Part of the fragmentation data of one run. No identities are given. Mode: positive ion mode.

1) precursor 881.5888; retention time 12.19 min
138.0522:24 150.0624:16 156.0424:81 168.0652:64 169.0623:21 173.0811:26 184.0383:9 186.0657:11 194.9981:9 198.0502:80 206.0199:14 248.0289:24 266.0435:46 284.0519:30 305.0612:14 305.0908:37 323.0916:76 324.0903:12 324.1212:16 341.0427:22 341.1060:100 342.1080:27 451.2180:9 739.4557:9 759.3996:9 765.5301:11 834.3331:9 879.5972:10

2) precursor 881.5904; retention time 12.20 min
126.0413:7 138.0635:13 150.0561:21 156.0438:55 168.0617:76 169.0722:11 173.0731:10 186.0762:12 198.0480:66 198.9693:15 207.1100:7 248.0241:17 249.0480:9 263.0727:10 266.0336:33 284.0508:52 285.0561:8 286.9850:7 291.0620:12 305.0703:19 305.0957:18 323.0934:96 324.0952:9 331.0785:8 341.1050:100 342.1009:20 343.1013:9 881.5777:7

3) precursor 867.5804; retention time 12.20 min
108.0429:11 126.0536:12 134.0548:5 138.0536:4 140.0625:4 142.0248:24 150.0556:11 151.0799:6 166.0218:14 168.0638:100 169.0692:10 184.0357:58 186.0790:4 193.0980:32 206.0183:19 231.0510:9 232.0350:5 248.0319:38 249.0567:38 266.0409:40 273.0604:28 284.0505:39 291.0712:73 292.0882:5 309.0782:40 327.0939:75 328.0995:9 523.4789:6

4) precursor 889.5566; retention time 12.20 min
124.0365:5 162.9758:8 168.0706:7 169.0691:5 190.0443:8 195.0069:6 198.9716:7 209.0646:5 226.0747:13 284.0663:7 288.0229:7 306.0440:100 307.0274:8 307.0460:9 308.0331:8 323.0966:8 349.0313:10 349.0815:49 350.1052:8 524.4560:6 563.4582:21 765.4974:6 766.4706:6 766.5531:11 846.4135:6 846.5133:31 847.4888:10 889.5570:71

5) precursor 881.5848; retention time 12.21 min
126.0570:11 142.0315:8 150.0542:26 156.0436:68 157.0481:13 168.0676:74 169.0732:10 173.0767:6 184.0418:8 186.0783:8 198.0576:71 199.0555:6 248.0335:13 249.0401:7 266.0471:27 267.0507:7 284.0526:32 291.0804:13 305.0981:15 306.0434:6 309.0845:6 323.1076:85 324.1105:11 327.0984:10 341.0621:13 341.1172:100 342.1208:27 423.1703:6

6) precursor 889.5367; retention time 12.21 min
120.9560:5 162.9748:6 174.0924:3 190.0237:3 190.0520:11 198.9778:4 226.9470:3 288.0173:9 288.2160:3 289.0096:4 306.0331:100 307.0366:10 313.2686:3 341.1219:3 349.0695:49 350.0517:4 350.0870:3 563.4550:8 604.2700:3 647.3178:4 753.4678:6 766.4935:6 766.5693:5 846.4864:19 846.5822:4 847.4909:15 848.4872:4 889.5318:42

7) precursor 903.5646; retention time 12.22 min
120.9610:3 162.9805:3 184.0633:3 190.0414:6 208.0557:5 209.1432:3 226.9509:6 288.0158:12 304.0953:3 306.0347:100 307.0302:9 307.0661:9 308.0477:6 365.0057:3 563.4573:7 564.4717:4 585.6498:3 765.4630:4 766.5069:3 766.5662:3 767.4835:6 846.4427:13 846.5117:28 847.5146:17 848.5248:6 901.5424:3 901.6252:3 903.5744:21

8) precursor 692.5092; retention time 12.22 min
101.1022:8 109.1026:10 123.1075:7 123.1286:7 137.1279:11 167.1770:7 216.9197:12 219.2231:9 225.2210:17 268.2309:7 282.2494:9 299.2558:50 300.2444:7 300.2602:9 327.2890:8 489.7195:7 523.4636:10 535.4672:22 536.4764:7 537.4718:9 549.5046:12 550.4978:11 551.4298:8 551.5081:100 552.5075:53 552.5711:10 553.4894:8 684.0596:7

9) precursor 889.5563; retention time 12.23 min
97.1134:6 150.0561:9 190.0619:8 198.9811:8 208.0753:6 226.9575:6 288.0304:10 288.0575:8 305.9315:6 306.0335:100 349.0731:46 350.0690:9 563.4455:17 564.4658:7 751.4581:6 753.4149:7 753.4933:13 766.4562:6 766.5292:14 766.5735:9 846.4774:31 846.6050:10 847.4536:9 847.4957:7 847.5515:10 848.4412:6 848.4813:6 848.5558:7

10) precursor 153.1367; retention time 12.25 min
96.0801:13 97.0781:8 98.0873:6 107.0547:5 109.0756:7 110.0821:9 112.0874:6 112.1138:7 123.0946:5 124.0623:5 124.0920:9 125.1062:6 126.1098:3 136.0990:5 137.0506:5 137.1041:12 151.0990:6 153.1372:100

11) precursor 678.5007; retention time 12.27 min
95.0894:18 109.0864:11 109.0965:12 123.1151:31 137.1319:39 144.0720:11 156.0469:10 158.9678:10 184.0746:14 184.8767:9 225.2199:38 226.9596:9 299.2432:21 299.2721:21 312.2562:10 322.8776:9 348.7697:11 523.4668:100 524.4240:28 524.4687:64 525.4628:27 525.5071:11 526.4963:16 535.4095:10 535.4676:55 536.4484:15 537.3763:9 660.9890:16

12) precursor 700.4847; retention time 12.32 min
109.1062:19 120.9656:20 124.1084:14 164.0204:22 209.0765:21 278.0791:18 300.0618:13 344.3568:14 358.2735:16 401.2225:14 411.1989:21 416.2090:14 433.2581:15 453.1978:17 492.6505:13 514.8505:17 523.1705:15 523.4881:72 524.4804:42 525.4520:22 545.4553:100 546.4605:15 557.4847:14 622.5681:14 643.4156:53 643.4659:19 644.0648:14 644.4566:19

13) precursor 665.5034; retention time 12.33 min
95.0788:13 95.0950:12 123.1186:11 137.1419:11 151.1588:13 169.1599:13 180.0556:12 184.0848:11 252.8857:16 268.2742:13 269.0030:11 280.9201:10 299.2664:18 406.9186:10 471.7719:10 509.4749:17 509.5574:11 523.4789:62 524.4248:9 524.5001:45 539.9821:9 563.5151:10 621.2395:11 621.8148:12 621.9099:15 622.0303:100 622.1027:30 623.0461:13

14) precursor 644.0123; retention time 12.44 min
115.9604:50 174.1273:51 206.9079:43 214.9120:45 223.1243:50 244.1017:47 248.8761:41 288.8614:42 296.7417:45 320.9429:38 321.3003:78 330.7778:42 363.7685:49 381.1914:40 384.9654:37 408.9117:42 422.8064:55 427.7285:45 427.7887:38 466.8575:38 471.5640:42 474.7336:100 539.5709:41 547.7557:57 602.0200:44 627.0900:39 628.6691:39 632.1174:44

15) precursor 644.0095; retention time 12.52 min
186.9037:13 188.1169:11 216.9669:8 232.9398:9 243.9059:10 243.9339:9 248.8239:9 248.8979:11 257.8220:6 266.9274:9 282.9260:9 302.7372:10 305.0317:11 318.8119:9 318.8344:6 318.8828:14 331.0834:10 366.8394:7 372.7318:7 391.9877:8 397.1046:8 400.7420:18 434.7055:13 438.7855:6 462.2949:7 472.6582:12 532.9147:16 644.0160:100

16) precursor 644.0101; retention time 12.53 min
95.0215:18 144.9880:13 162.9157:17 174.8989:18 186.9163:9 200.8681:11 214.9133:20 215.9232:14 230.7962:9 230.8815:15 246.8647:11 252.8866:12 295.9794:11 372.7557:9 395.2008:12 395.7500:10 397.6749:13 408.7496:12 427.2906:11 439.1946:10 506.8730:11 518.9189:18 519.9953:12 602.0286:14 622.0173:12 634.5553:10 636.5347:10 644.0069:100

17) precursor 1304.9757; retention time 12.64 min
255.9060:6 262.8766:7 450.4102:11 621.9937:7 622.0557:13 683.9447:17 685.8809:7 685.9290:8 701.9534:100 702.0455:29 702.9431:12 703.9458:34 704.0053:14 704.0552:12 704.9371:12 704.9754:7 706.0025:7 711.8078:7 711.8854:18 711.9490:31 712.9421:11 713.0004:8 713.9340:16 713.9731:13 714.9316:8 867.8764:7 923.4040:12 1304.9728:17

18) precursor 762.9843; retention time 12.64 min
156.8965:18 167.9406:18 246.8681:26 286.2719:24 403.2849:24 445.9011:19 500.7577:19 502.0199:18 540.0073:70 540.0519:28 601.9965:20 602.0240:21 602.0621:19 603.0388:20 603.6615:19 622.0204:21 637.9527:33 677.9755:100 693.9618:17 695.9525:35 696.0157:39 702.9288:23 705.9882:20 721.9365:96 721.9694:81 723.9477:25 739.9256:20 739.9705:33

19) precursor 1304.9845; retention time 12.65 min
96.9230:8 160.8661:8 220.9077:8 248.9118:8 260.8727:9 266.8982:9 300.8854:8 622.0364:15 623.0355:12 677.9017:8 683.9374:23 684.9153:12 685.9485:14 701.8752:19 701.9716:100 702.9609:22 703.9575:49 704.9604:21 705.9907:26 711.9492:48 712.9658:8 713.9019:10 713.9782:27 721.9687:8 724.9863:9 834.5164:8 1045.4061:9 1304.9835:58

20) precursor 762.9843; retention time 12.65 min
174.9044:11 232.9259:13 248.8864:20 252.8818:15 331.8466:13 510.0446:12 518.0109:19 540.0009:14 540.0396:13 559.0200:17 582.0358:13 601.9731:14 602.0449:30 602.1657:11 622.0387:26 677.9707:100 678.0729:12 678.9250:14 678.9885:29 693.9418:13 695.9620:37 696.0029:34 697.0024:12 705.9788:19 721.9254:38 721.9724:59 722.9382:14 739.9307:19

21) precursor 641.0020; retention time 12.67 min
181.0238:40 214.9078:43 232.9252:39 246.8544:43 314.8008:55 318.8052:74 350.8967:36 350.9391:35 362.8608:34 377.0168:37 394.8280:33 413.0701:48 434.7456:50 512.7990:31 528.1263:36 533.7068:40 546.8220:68 552.6918:51 579.7502:33 586.7952:50 589.6144:46 601.9736:36 602.0270:39 602.0908:100 603.0157:30 622.0248:68 622.0705:48 631.4741:40

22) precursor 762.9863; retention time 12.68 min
124.0817:18 140.0468:22 311.9427:26 371.9445:16 540.0001:35 562.0137:17 564.0331:17 564.6671:21 568.1177:20 597.6265:16 601.9961:40 602.0272:38 603.0298:18 621.9045:16 637.9473:23 674.9360:16 677.3265:17 677.9696:100 678.9539:41 693.9543:27 695.9670:39 696.1607:20 713.9646:27 721.9081:27 721.9744:49 739.9464:19 739.9929:24 740.9728:22

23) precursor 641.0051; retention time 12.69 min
115.0874:22 127.9864:18 170.9329:17 206.9369:19 238.9082:21 306.8351:10 386.7658:15 386.8020:18 392.9196:14 432.7993:18 454.7498:10 459.9822:8 465.7598:15 482.8196:11 506.5981:14 508.7162:17 539.9924:14 583.0014:15 602.0201:100 603.0116:46 605.8865:7 619.9448:8 622.0477:20

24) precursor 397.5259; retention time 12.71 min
115.9592:100 116.9653:15 117.9588:11 131.9783:9 133.9704:37 160.9708:9 175.9760:10 211.1042:12 229.9218:10 255.9494:11 276.9723:13 287.0951:9 287.2890:11 295.9742:14 298.9594:14 307.9749:14 313.9405:10 315.9976:13 317.0066:10 317.9922:10 318.9579:11 339.0283:10 372.9565:10 373.9479:18 376.1540:9 393.9539:11 395.0042:10 395.9547:10

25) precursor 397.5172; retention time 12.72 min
111.9810:8 113.9628:8 115.9616:100 116.9550:10 133.9702:56 136.9497:9 148.9919:8 151.9785:28 157.9756:12 158.9915:8 177.9664:11 186.9914:7 249.8154:8 252.0087:10 255.9608:8 271.9245:8 276.9630:8 277.9760:8 291.9228:8 298.9725:9 313.3053:12 316.9949:13 331.0023:8 333.9355:10 337.9995:18 338.9885:9 348.9833:7 349.3571:7

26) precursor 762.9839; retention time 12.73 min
236.7632:17 371.9750:16 372.8686:16 375.7634:17 419.9846:16 457.9664:15 477.8023:15 509.9286:19 540.0501:21 540.9936:30 569.9620:19 571.9246:24 598.9767:16 601.9964:18 602.0460:28 603.0110:26 622.0588:30 677.9565:100 678.9271:18 678.9933:27 695.9572:42 695.9996:67 696.9728:23 706.0078:36 721.9716:86 722.9600:21 739.9536:18 739.9943:28

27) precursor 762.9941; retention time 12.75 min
149.9571:16 230.8974:14 345.8784:14 388.2989:16 455.9794:18 477.9842:14 480.8576:14 540.0132:25 547.6471:16 601.9429:15 602.0113:66 603.0056:23 617.9069:16 622.0454:25 637.9991:17 643.6244:14 668.6913:17 675.9371:17 677.9651:79 678.9755:17 695.9309:21 695.9771:70 705.9941:21 706.0487:16 720.0027:14 721.9543:100 722.9464:29 739.9761:20

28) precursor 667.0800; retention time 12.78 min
475.9818:3 477.9831:3 539.9800:5 540.0399:6 621.8252:2 621.8785:4 622.0238:100 623.0036:18 623.0394:13 623.0912:4

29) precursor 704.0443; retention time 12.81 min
214.8942:12 269.9936:16 322.7797:9 392.7968:8 396.7721:12 414.1172:10 436.8582:11 456.0089:13 460.7142:10 461.1885:13 461.8282:13 471.2927:15 561.9999:15 562.5360:11 571.3862:9 575.6213:18 584.0389:10 584.1187:10 602.0148:9 602.9786:13 621.5252:8 622.0288:18 637.9590:9 643.9225:13 644.0023:100 644.0718:9 645.0326:18 680.9604:10

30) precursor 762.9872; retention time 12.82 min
141.0347:13 414.7030:15 439.8372:12 478.0184:13 482.0211:12 524.0018:13 540.0388:21 548.6428:12 602.0137:35 602.0748:23 603.0613:17 621.9785:18 622.0270:22 658.9763:16 675.9309:12 677.8808:19 677.9535:100 678.0352:27 691.8814:14 695.8685:15 695.9698:58 696.9863:12 706.0286:16 721.9821:100 722.9636:21 723.9844:13 739.9404:13 739.9718:13

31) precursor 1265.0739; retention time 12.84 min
312.9203:8 399.0329:7 403.1224:6 431.8275:8 572.6473:6 621.9963:16 622.0752:17 623.0303:8 638.8085:5 643.8668:8 643.9606:23 644.0048:55 644.0399:100 644.1857:6 644.9731:8 645.0739:24 682.5986:6 706.5034:6 712.0311:6 715.0181:8 760.1257:7 820.4744:7 833.5237:8 913.9301:5 973.6292:6 1095.7292:7 1129.5009:5 1183.7858:5

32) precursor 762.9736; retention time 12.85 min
246.9029:11 292.8217:15 539.9877:11 558.6710:18 568.8530:11 602.0101:11 616.7878:13 622.0606:19 662.9881:16 677.8165:27 677.9697:33 677.9872:41 679.0305:12 695.9337:34 695.9840:35 697.9858:11 705.9552:21 718.9312:13 719.6251:13 719.9856:14 721.8232:20 721.9113:62 721.9780:100 722.1266:15 722.8168:23 739.8820:26 739.9357:19 739.9758:34

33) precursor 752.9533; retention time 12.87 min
194.1149:26 232.9215:15 273.8659:9 312.9418:16 477.9890:15 555.2859:11 602.0294:19 622.0097:16 623.2563:9 652.4404:11 659.9632:9 673.9218:13 691.8893:12 705.9989:15 708.9934:13 709.9189:20 711.8385:10 711.9158:57 712.9196:10 712.9669:11 713.8058:11 713.8903:14 713.9382:31 713.9880:9 721.9127:10 729.8271:12 729.9287:100 731.9065:19

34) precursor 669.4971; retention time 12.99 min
539.9228:2 539.9890:4 540.0381:3 540.1219:3 601.9855:2 621.8102:2 621.8677:6 622.0002:100 622.1213:22 623.0135:16 623.2153:3 623.9988:4

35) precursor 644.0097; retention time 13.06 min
290.9522:6 363.0299:4 372.7254:5 393.9995:5 423.8870:6 436.0049:4 452.7066:5 455.9269:3 457.9550:5 539.9657:5 540.9650:3 584.1150:3 601.9632:8 602.0247:17 602.1130:4 607.5605:2 624.0211:2 624.0653:4 640.9968:5 642.4003:3 644.0010:100

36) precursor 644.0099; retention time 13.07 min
248.9067:9 250.9264:10 308.8705:12 318.9520:13 353.9021:9 378.7516:17 384.0497:14 393.9329:9 400.6812:13 434.7448:9 509.5716:12 513.9512:9 528.7566:12 537.0717:11 537.9396:11 542.0194:12 557.0834:11 562.0227:11 582.0336:12 582.9879:11 601.9893:36 602.0361:40 602.0838:14 620.9873:9 637.9133:9 639.9570:10 641.0358:11 644.0059:100

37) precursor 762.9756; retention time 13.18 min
206.8335:9 208.9930:8 254.8636:11 333.8807:9 351.9177:7 405.8428:8 475.9887:8 518.0046:8 539.9705:7 540.0068:7 540.9205:8 589.9203:8 601.9619:10 602.0027:13 602.0396:16 603.0188:10 617.9648:11 622.0300:8 657.9600:8 675.9273:8 677.9728:100 678.9414:7 695.9847:32 696.9882:15 709.9977:9 721.9686:65 722.9625:8 739.9678:25

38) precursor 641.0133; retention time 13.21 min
208.0955:22 258.9810:16 290.9532:14 314.8631:16 393.9943:10 398.9965:19 413.2695:13 417.7289:16 420.8354:12 458.1212:14 468.2305:14 469.8682:9 477.9966:14 480.8039:18 500.0107:11 540.0342:7 582.0150:12 582.0570:10 583.0014:10 601.9802:13 602.0446:100 602.1079:14 603.0042:14 639.4968:10

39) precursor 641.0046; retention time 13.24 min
232.9245:17 287.9754:23 384.8159:12 429.6765:16 467.1242:13 499.9770:20 504.7409:28 540.0212:24 543.3771:11 562.0026:15 562.9970:15 582.0099:33 601.5375:11 602.0176:100 603.0195:48 605.8451:8

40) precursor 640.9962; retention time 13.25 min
349.0232:25 374.8095:13 438.0605:11 502.0046:10 519.9658:10 540.0319:8 540.6605:12 557.0356:11 566.1768:6 602.0218:100 603.0063:9 603.0750:9 604.0069:19 613.0143:15 622.0707:12

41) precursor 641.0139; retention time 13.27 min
227.9478:11 330.1841:10 339.0941:14 394.9928:19 441.9537:13 456.9774:11 487.9935:9 494.8308:17 518.0205:14 527.7549:9 540.0079:29 542.0389:9 549.7356:9 550.9662:15 564.8381:10 582.0430:15 594.0126:8 601.9136:8 602.0292:100 603.0197:16 622.0227:9 641.0068:22

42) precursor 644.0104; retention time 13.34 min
248.9713:5 288.9143:6 331.9398:7 394.0126:12 422.8288:5 448.8022:9 462.6920:6 477.9852:5 539.8279:7 542.0208:6 557.7387:4 599.9749:5 602.0189:25 602.0691:6 617.9871:7 620.9775:6 622.0123:5 638.9656:6 644.0106:100

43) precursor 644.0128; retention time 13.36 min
227.8934:12 334.9559:6 349.9621:7 365.9538:10 435.9860:8 456.9724:4 478.0108:11 488.7260:12 499.0350:8 518.0047:8 520.0139:8 538.0180:9 539.9995:6 541.9982:4 557.1745:4 582.0790:4 602.0226:60 603.4259:10 604.0416:9 621.1011:6 638.9968:10 639.9744:9 641.0030:14 644.0036:100

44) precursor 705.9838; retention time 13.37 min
288.9268:11 332.9391:7 435.9656:9 490.8314:7 504.6582:5 508.8208:5 518.0095:9 535.9652:14 538.0204:5 555.9630:5 602.0287:39 603.1567:5 603.7993:8 603.9929:6 618.9801:8 622.0398:3 623.9832:5 644.0060:100 645.0089:7 646.0074:5 646.0310:6 647.0295:11 652.9844:12 680.9948:6 685.9823:8 705.9746:55

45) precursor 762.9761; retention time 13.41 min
140.0691:12 401.7657:13 453.8548:18 476.9216:14 485.8916:18 485.9200:12 513.9256:13 559.0156:13 582.0254:14 594.5726:16 602.0141:27 603.0401:16 622.0093:18 622.0501:13 623.0375:16 655.9977:15 665.9590:12 675.9503:16 677.9537:100 678.9518:42 679.9655:14 695.9877:29 696.9907:14 705.9887:12 718.9756:12 721.9489:39 722.9369:15 739.9934:12

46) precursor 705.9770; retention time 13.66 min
336.9139:8 418.8342:10 453.9956:9 463.3924:7 517.9238:10 535.9431:4 538.0308:9 566.0700:10 567.3443:6 582.0140:5 602.0195:82 603.0099:7 606.3930:8 619.8076:7 622.0289:5 643.9930:100 644.1325:8 644.9996:11 646.0246:11 648.1235:4 657.9686:5 685.8958:5 685.9581:15 686.0435:9 689.9955:9

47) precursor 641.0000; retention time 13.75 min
186.9798:25 239.8670:16 289.9962:25 300.9604:31 338.9843:35 371.9831:17 414.9575:23 436.0030:18 499.3455:26 540.0342:22 543.0215:21 547.9478:23 561.9854:21 562.9870:23 575.8624:23 582.0038:23 583.0293:17 599.9633:27 601.8855:18 601.9590:64 601.9988:97 602.0557:91 602.0857:100 603.0650:35 604.0367:17 605.0015:20 631.0942:18 640.9983:27

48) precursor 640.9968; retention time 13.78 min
146.8670:10 297.0222:10 303.0598:15 314.2046:10 343.9140:16 401.1237:14 468.7448:15 477.9874:11 484.7799:11 512.7314:19 516.7169:7 517.9930:18 535.7073:10 539.9804:28 559.8779:9 578.0220:11 582.0261:9 599.9432:11 601.0551:14 602.0284:100 603.0251:14 604.0209:6 605.0121:12 619.9850:11 637.8844:11

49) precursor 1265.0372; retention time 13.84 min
449.8076:7 508.7883:7 516.7957:9 521.7279:4 578.7437:8 580.6417:10 611.3317:5 612.5178:10 622.0286:9 623.0284:12 628.8814:5 643.9385:24 644.0125:100 644.0840:8 644.9494:17 645.0314:6 645.0742:8 646.0092:9 650.6609:5 800.4640:7 859.2803:6 926.8940:5 932.5591:8 1028.4388:5 1059.0049:12 1078.0695:11 1207.5977:10 1217.1433:5

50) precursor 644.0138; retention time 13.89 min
186.9640:6 277.0454:6 289.9451:6 341.3105:4 361.0107:9 393.9614:6 444.7419:7 459.9723:6 469.7357:8 476.9618:8 480.0600:5 508.7105:6 538.0046:4 539.9835:12 582.0048:12 582.0565:11 597.9639:4 601.9381:12 602.0208:44 603.0142:7 603.0446:8 621.7318:3 623.9086:5 625.0129:7 638.9650:7 639.9661:7 640.9686:6 644.0142:100

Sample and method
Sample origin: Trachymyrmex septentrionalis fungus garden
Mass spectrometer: maXis
Extract: DCM:MeOH 2:1
Material: fungus garden
Method: C18 UHPLC, maXis Q-TOF ESI
Dataset: 20180213 NSF FGA metadata MassIVE
